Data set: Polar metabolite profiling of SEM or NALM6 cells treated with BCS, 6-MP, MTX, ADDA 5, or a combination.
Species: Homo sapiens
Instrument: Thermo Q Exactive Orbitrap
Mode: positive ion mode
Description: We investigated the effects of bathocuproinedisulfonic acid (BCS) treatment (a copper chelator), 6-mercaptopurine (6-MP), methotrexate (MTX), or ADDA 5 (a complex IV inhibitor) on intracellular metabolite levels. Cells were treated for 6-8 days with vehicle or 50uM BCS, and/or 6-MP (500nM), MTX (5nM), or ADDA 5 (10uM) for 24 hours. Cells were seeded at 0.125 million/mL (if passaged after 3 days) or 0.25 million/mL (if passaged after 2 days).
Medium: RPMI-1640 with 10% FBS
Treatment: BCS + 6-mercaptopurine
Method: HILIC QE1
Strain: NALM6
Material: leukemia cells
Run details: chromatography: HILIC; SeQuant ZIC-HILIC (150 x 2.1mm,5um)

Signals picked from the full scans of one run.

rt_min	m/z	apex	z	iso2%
8.11	377.029	2.1e5	-	-
8.11	377.087	2.1e5	-	-
8.11	399.012	2.0e5	-	-
8.11	246.060	2.0e5	-	-
8.11	350.119	2.0e5	-	-
8.11	346.113	1.9e5	-	-
8.11	391.047	1.9e5	-	-
8.11	312.092	1.9e5	-	-
8.11	392.118	1.8e5	-	-
8.11	230.027	1.8e5	-	-
8.11	431.092	1.8e5	-	-
8.11	243.061	1.7e5	-	-
8.11	332.060	1.7e5	-	-
8.11	237.006	1.7e5	-	-
8.11	224.076	1.7e5	-	-
8.11	252.071	1.7e5	-	-
8.11	261.108	1.7e5	-	-
8.11	202.082	1.6e5	-	-
8.11	456.058	1.6e5	-	-
8.11	117.102	1.6e5	-	-
8.11	451.119	1.6e5	-	-
8.11	167.154	1.6e5	-	-
8.11	250.055	1.5e5	-	-
8.11	424.108	1.5e5	-	-
8.11	366.102	1.5e5	-	-
8.11	378.102	1.4e5	-	-
8.11	360.092	1.4e5	-	-
8.11	214.082	1.4e5	-	-
8.11	223.071	1.4e5	-	-
8.11	363.103	1.3e5	-	-
8.11	416.066	1.3e5	-	-
8.11	354.102	1.2e5	-	-
8.11	315.081	1.1e5	-	-
8.11	340.113	1.1e5	-	-
8.11	274.091	1.1e5	-	-
8.13	227.066	5.9e5	-	-
8.13	197.055	3.7e5	-	-
8.13	626.979	3.4e5	-	-
8.13	483.108	2.9e5	-	-
8.13	366.066	1.8e5	-	-
8.13	348.103	1.5e5	-	-
8.13	312.082	1.3e5	-	-
8.13	228.097	1.2e5	-	-
8.13	391.018	1.2e5	-	-
8.16	178.071	3.5e5	-	-
8.16	318.092	1.4e5	-	-
8.16	126.066	1.3e5	-	-
8.19	303.082	6.7e5	-	-
8.19	129.018	2.9e5	-	-
8.19	209.055	2.3e5	-	-
8.21	296.097	4.9e5	-	-
8.21	361.085	3.6e5	-	-
8.21	301.066	1.3e5	-	-
8.21	87.044	1.2e5	-	-
8.24	498.108	9.4e5	-	-
8.24	530.037	6.0e5	1	-
8.24	252.107	5.7e5	-	-
8.24	190.049	1.9e5	-	-
8.24	445.977	1.9e5	-	-
8.24	170.044	1.3e5	-	-
8.24	295.085	1.3e5	-	-
8.27	339.103	8.2e5	-	-
8.27	148.051	7.4e5	-	-
8.27	104.070	7.3e5	-	-
8.27	246.108	5.4e5	-	-
8.27	508.110	5.2e5	-	-
8.27	232.092	4.5e5	-	-
8.27	292.113	4.4e5	-	-
8.27	172.060	4.1e5	-	-
8.27	393.102	4.1e5	-	-
8.27	285.069	2.8e5	-	-
8.27	158.096	2.6e5	-	-
8.27	316.064	2.6e5	-	-
8.27	249.071	2.5e5	-	-
8.27	231.061	2.3e5	-	-
8.27	175.071	2.0e5	-	-
8.27	486.155	1.7e5	-	-
8.27	221.003	1.7e5	-	-
8.27	152.016	1.6e5	-	-
8.27	318.029	1.5e5	-	-
8.27	181.990	1.5e5	-	-
8.27	136.112	1.5e5	-	-
8.27	133.079	1.4e5	-	-
8.29	148.012	5.8e5	-	-
8.29	346.124	1.5e5	-	-
8.29	124.125	1.4e5	-	-
8.32	148.079	4.2e5	-	-
8.32	159.113	2.6e5	-	-
8.35	302.098	8.8e5	1	-
8.35	131.034	7.5e5	-	-
8.35	206.055	6.9e5	-	-
8.35	130.054	5.9e5	-	-
8.35	130.055	5.3e5	-	-
8.35	88.076	5.2e5	-	-
8.35	156.042	4.7e5	-	-
8.35	85.028	4.1e5	-	-
8.35	323.108	3.0e5	-	-
8.35	351.033	3.0e5	-	-
8.35	273.057	2.7e5	-	-
8.35	365.118	2.5e5	-	-
8.35	80.049	2.4e5	-	-
8.35	422.140	2.2e5	-	-
8.35	355.067	2.2e5	-	-
8.35	192.024	1.9e5	-	-
8.35	317.097	1.9e5	-	-
8.35	189.087	1.9e5	-	-
8.35	203.114	1.8e5	-	-
8.35	429.125	1.8e5	-	-
8.35	89.055	1.6e5	-	-
8.35	106.086	1.5e5	-	-
8.35	344.058	1.5e5	-	-
8.35	311.108	1.5e5	-	-
8.35	202.118	1.4e5	-	-
8.35	402.114	1.2e5	-	-
8.38	238.045	6.4e5	-	-
8.38	391.097	5.8e5	-	-
8.38	305.097	4.8e5	-	-
8.38	148.107	4.6e5	-	-
8.38	198.051	3.7e5	-	-
8.38	340.087	3.6e5	-	-
8.38	181.060	3.0e5	-	-
8.38	104.110	2.3e5	-	-
8.38	184.065	2.2e5	-	-
8.38	317.082	1.9e5	-	-
8.38	153.070	1.7e5	-	-
8.38	146.165	1.5e5	-	-
8.38	375.091	1.5e5	-	-
8.38	95.060	1.4e5	-	-
8.38	107.065	1.4e5	-	-
8.38	128.070	1.3e5	-	-
8.38	124.999	1.2e5	-	-
8.38	303.118	1.2e5	-	-
8.38	268.129	1.0e5	-	-
8.38	91.723	9.8e4	-	-
8.38	343.075	9.4e4	-	-
8.43	262.050	3.8e5	-	-
8.43	345.105	3.2e5	-	-
8.43	229.129	2.6e5	-	-
8.43	334.076	1.7e5	-	-
8.43	329.097	1.6e5	-	-
8.43	352.320	1.2e5	-	-
8.43	192.069	1.1e5	-	-
8.43	433.331	1.1e5	-	-
8.46	110.057	5.2e5	-	-
8.46	150.076	3.4e5	-	-
8.46	88.039	2.3e5	-	-
8.46	221.055	9.6e4	-	-
8.46	332.108	8.3e4	-	-
8.48	96.044	2.9e5	-	-
8.48	388.134	2.5e5	-	-
8.48	181.090	2.5e5	-	-
8.48	145.069	1.8e5	-	-
8.48	298.096	1.7e5	-	-
8.48	115.123	1.5e5	-	-
8.48	390.064	1.2e5	-	-
8.48	274.055	1.1e5	-	-
8.48	124.098	1.0e5	-	-
8.48	265.091	1.0e5	-	-
8.54	145.060	1.2e5	-	-
8.56	324.084	2.3e5	-	-
8.56	309.079	2.2e5	-	-
8.56	543.024	2.2e5	-	-
8.56	311.095	2.0e5	-	-
8.56	489.073	1.8e5	-	-
8.56	491.089	1.6e5	-	-
8.56	240.107	1.3e5	-	-
8.56	115.039	1.3e5	-	-
8.56	124.072	1.2e5	-	-
8.56	176.103	9.1e4	-	-
8.59	139.055	6.0e5	-	-
8.59	475.094	4.0e5	1	-
8.59	488.066	2.8e5	-	-
8.59	311.050	2.7e5	-	-
8.59	308.108	1.7e5	-	-
8.59	154.061	1.3e5	-	-
8.59	164.067	1.1e5	-	-
8.59	224.055	8.6e4	-	-
8.62	134.044	3.8e5	-	-
8.62	340.079	2.0e5	-	-
8.62	356.075	1.6e5	-	-
8.62	159.076	1.5e5	-	-
8.62	376.098	1.1e5	-	-
8.64	397.069	8.3e5	1	-
8.64	234.097	7.2e5	-	-
8.64	479.086	6.3e5	-	-
8.64	237.108	5.7e5	-	-
8.64	431.075	5.1e5	-	-
8.64	463.119	5.0e5	-	-
8.64	530.054	4.0e5	-	-
8.64	435.219	2.8e5	-	-
8.64	376.026	2.6e5	-	-
8.64	279.082	2.6e5	-	-
8.64	336.140	2.4e5	-	-
8.64	104.103	2.3e5	-	-
8.64	428.093	2.0e5	-	-
8.64	251.185	1.6e5	-	-
8.64	786.599	1.6e5	-	-
8.64	304.102	1.5e5	-	-
8.64	92.046	1.3e5	-	-
8.64	219.056	1.2e5	-	-
8.64	328.123	1.1e5	-	-
8.64	320.073	1.0e5	-	-
8.67	560.078	9.4e5	1	-
8.67	433.091	7.3e5	-	-
8.67	981.142	3.9e5	1	-
8.67	250.998	3.6e5	-	-
8.67	505.107	3.5e5	-	-
8.67	953.152	3.2e5	-	-
8.67	721.506	3.0e5	1	-
8.67	461.064	2.4e5	-	-
8.67	323.097	2.3e5	-	-
8.67	367.016	2.1e5	-	-
8.67	386.162	2.1e5	-	-
8.67	461.358	1.9e5	-	-
8.67	155.010	1.8e5	-	-
8.67	315.080	1.8e5	-	-
8.67	239.148	1.5e5	-	-
8.67	461.206	1.5e5	-	-
8.67	272.999	1.5e5	-	-
8.67	394.145	1.4e5	-	-
8.67	144.138	1.4e5	-	-
8.67	414.067	1.2e5	-	-
8.67	147.091	9.7e4	-	-
8.70	493.075	1.9e5	-	-
8.70	147.055	1.3e5	-	-
8.72	261.071	5.9e5	-	-
8.72	260.076	5.1e5	-	-
8.72	310.112	3.1e5	-	-
8.72	82.052	2.9e5	-	-
8.72	352.320	1.0e5	-	-
8.75	111.091	9.2e5	-	-
8.75	256.092	8.7e5	-	-
8.75	198.076	8.4e5	-	-
8.75	123.079	7.4e5	-	-
8.75	413.064	6.4e5	-	-
8.75	437.092	3.8e5	-	-
8.75	154.050	3.7e5	-	-
8.75	197.063	3.4e5	-	-
8.75	379.059	3.3e5	-	-
8.75	138.066	3.3e5	-	-
8.75	157.097	3.3e5	-	-
8.75	454.118	3.2e5	-	-
8.75	441.059	3.1e5	-	-
8.75	602.155	3.0e5	-	-
8.75	370.167	1.9e5	-	-
8.75	152.070	1.9e5	-	-
8.75	205.191	1.8e5	-	-
8.75	328.109	1.8e5	-	-
8.75	277.055	1.6e5	-	-
8.75	239.138	1.5e5	-	-
8.75	187.023	1.3e5	-	-
8.75	194.117	1.3e5	-	-
8.75	216.985	1.3e5	-	-
8.75	503.230	1.3e5	-	-
8.75	378.150	1.2e5	-	-
8.75	138.091	1.2e5	-	-
8.75	301.066	1.2e5	-	-
8.75	157.133	1.1e5	-	-
8.75	228.232	1.1e5	-	-
8.75	170.081	1.1e5	-	-
8.75	102.091	1.1e5	-	-
8.75	378.169	1.1e5	-	-
8.75	199.071	1.1e5	-	-
8.75	176.961	1.1e5	-	-
8.78	438.220	2.6e5	-	-
8.78	506.256	2.3e5	-	-
8.78	135.055	1.0e5	-	-
8.80	245.113	3.3e5	-	-
8.80	321.054	1.5e5	-	-
8.80	270.044	1.5e5	-	-
8.80	218.113	1.2e5	-	-
8.80	210.196	1.2e5	-	-
8.80	274.122	1.0e5	-	-
8.83	350.015	9.2e4	-	-
8.86	166.060	2.7e5	-	-
8.86	174.128	1.4e5	-	-
8.88	273.119	8.6e5	-	-
8.91	166.077	5.0e5	-	-
8.91	175.071	1.1e5	-	-
8.91	445.177	9.6e4	-	-
8.91	154.990	6.8e4	-	-
8.94	111.066	5.6e5	-	-
8.94	123.079	4.9e5	-	-
8.94	164.055	4.6e5	-	-
8.94	124.124	4.4e5	-	-
8.94	124.094	4.1e5	-	-
8.94	124.096	2.6e5	-	-
8.94	124.051	2.4e5	-	-
8.94	149.082	2.3e5	-	-
8.94	99.055	2.2e5	-	-
8.94	238.082	1.6e5	-	-
8.94	137.082	1.6e5	-	-
8.94	100.082	1.2e5	-	-
8.94	237.163	1.2e5	-	-
8.94	192.067	9.9e4	-	-
8.94	220.071	9.9e4	-	-
8.94	342.090	9.5e4	-	-
8.94	197.103	7.9e4	-	-
8.94	148.087	7.7e4	-	-
8.96	166.078	9.3e5	-	-
8.96	112.050	4.0e5	-	-
8.96	196.119	2.6e5	-	-
8.96	178.108	2.2e5	-	-
8.96	167.092	1.7e5	-	-
8.96	126.066	1.5e5	-	-
8.96	139.074	1.4e5	-	-
8.96	202.108	1.1e5	-	-
8.96	195.135	1.1e5	-	-
8.99	141.066	9.6e5	-	-
8.99	167.068	6.9e5	-	-
8.99	260.052	4.0e5	-	-
8.99	166.128	3.5e5	-	-
8.99	276.119	3.2e5	-	-
8.99	391.134	2.9e5	-	-
8.99	205.082	2.7e5	-	-
8.99	277.150	2.7e5	-	-
8.99	366.083	2.6e5	-	-
8.99	384.093	2.6e5	-	-
8.99	166.084	2.4e5	-	-
8.99	773.151	2.4e5	-	-
8.99	72.044	2.0e5	-	-
8.99	228.050	1.7e5	-	-
8.99	212.043	1.7e5	-	-
8.99	74.023	1.4e5	-	-
8.99	450.018	1.4e5	-	-
8.99	188.103	1.4e5	-	-
8.99	189.087	1.3e5	-	-
8.99	103.039	1.3e5	-	-
8.99	338.156	1.3e5	-	-
8.99	234.108	1.3e5	-	-
8.99	360.102	1.2e5	-	-
8.99	283.078	1.1e5	-	-
8.99	621.058	1.1e5	-	-
8.99	198.095	1.0e5	-	-
8.99	652.052	9.8e4	-	-
8.99	150.127	9.5e4	-	-
8.99	147.091	9.1e4	-	-
8.99	172.133	7.5e4	-	-
9.02	166.080	4.9e5	-	-
9.02	204.086	4.9e5	-	-
9.02	630.070	2.9e5	-	-
9.02	405.009	1.8e5	-	-
9.02	176.082	1.8e5	-	-
9.02	290.240	1.3e5	-	-
9.02	148.054	1.2e5	-	-
9.07	138.055	5.0e5	-	-
9.07	358.097	3.3e5	-	-
9.07	193.060	3.3e5	-	-
9.07	166.013	2.7e5	-	-
9.07	324.058	2.6e5	-	-
9.07	609.091	1.9e5	-	-
9.07	146.980	1.5e5	-	-
9.07	374.119	1.5e5	-	-
9.07	174.997	1.3e5	-	-
9.07	208.081	1.1e5	-	-
9.07	213.159	1.1e5	-	-
9.07	336.103	1.1e5	-	-
9.07	181.990	8.5e4	-	-
9.10	124.082	8.8e5	-	-
9.10	255.064	3.5e5	-	-
9.10	615.153	2.9e5	-	-
9.10	127.050	2.3e5	-	-
9.10	360.113	1.5e5	-	-
9.10	302.087	1.4e5	-	-
9.10	362.082	1.3e5	-	-
9.10	406.097	1.2e5	-	-
9.10	272.076	1.1e5	-	-
9.10	85.028	1.1e5	-	-
9.10	199.144	1.1e5	-	-
9.10	424.108	9.3e4	-	-
9.10	169.097	9.0e4	-	-
9.12	380.167	4.5e5	-	-
9.12	403.118	3.1e5	-	-
9.12	178.122	2.1e5	-	-
9.12	72.044	1.8e5	-	-
9.12	431.093	1.4e5	-	-
9.12	217.082	1.4e5	-	-
9.12	545.047	1.3e5	-	-
9.12	350.156	1.3e5	-	-
9.12	259.056	1.2e5	-	-
9.12	300.082	1.1e5	-	-
9.12	138.091	8.5e4	-	-
9.15	113.107	4.8e5	-	-
9.18	295.113	8.8e5	-	-
9.18	251.087	8.4e5	-	-
9.18	407.043	7.5e5	-	-
9.18	294.081	7.4e5	-	-
9.18	384.077	7.3e5	-	-
9.18	428.083	6.9e5	-	-
9.18	303.082	6.5e5	-	-
9.18	340.087	6.1e5	-	-
9.18	366.066	5.9e5	-	-
9.18	277.103	5.6e5	-	-
9.18	203.066	5.2e5	-	-
9.18	215.102	4.4e5	-	-
9.18	240.050	3.3e5	-	-
9.18	305.097	3.0e5	-	-
9.18	164.103	3.0e5	-	-
9.18	351.103	2.8e5	-	-
9.18	318.080	2.3e5	-	-
